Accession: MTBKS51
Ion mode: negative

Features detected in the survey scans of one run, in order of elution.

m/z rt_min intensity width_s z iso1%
395.264 17.16 3.7e1 9 - -
1213.904 17.16 2.5e1 5 - -
1225.905 17.17 4.6e1 4 - -
1102.858 17.17 3.9e1 5 - -
1440.038 17.17 3.8e1 15 - -
1061.795 17.17 3.5e1 6 - -
1352.991 17.17 3.3e1 5 - -
773.585 17.17 2.9e1 4 - -
1044.787 17.17 2.8e1 3 - -
1209.877 17.17 2.7e1 7 - -
925.525 17.17 2.6e1 4 - -
1086.798 17.17 2.0e1 4 - -
1132.854 17.18 6.5e1 11 - -
798.575 17.18 6.0e1 6 - -
871.678 17.18 5.2e1 6 - -
1127.816 17.18 4.0e1 5 - -
656.507 17.18 3.8e1 5 - -
846.614 17.18 3.6e1 5 - -
485.284 17.18 3.6e1 6 - -
1339.013 17.18 3.2e1 6 - -
1183.821 17.18 2.6e1 6 - -
1205.850 17.18 2.2e1 4 - -
200.862 17.18 7.7e1 21 - -
1034.773 17.18 7.6e1 13 1 100
1239.892 17.18 6.9e1 4 - -
911.729 17.18 6.3e1 5 1 45
1101.832 17.18 5.8e1 6 - -
987.789 17.18 5.8e1 9 - -
1109.830 17.18 5.7e1 5 - -
1155.846 17.18 5.6e1 7 - -
889.696 17.18 5.5e1 8 - -
919.693 17.18 5.0e1 5 - -
495.339 17.18 4.5e1 7 - -
938.730 17.18 4.2e1 5 - -
1143.861 17.18 4.1e1 13 1 97
1181.849 17.18 3.8e1 12 1 62
925.244 17.18 3.5e1 3 - -
895.696 17.18 3.2e1 8 - -
995.774 17.18 3.2e1 3 - -
681.521 17.18 3.0e1 4 - -
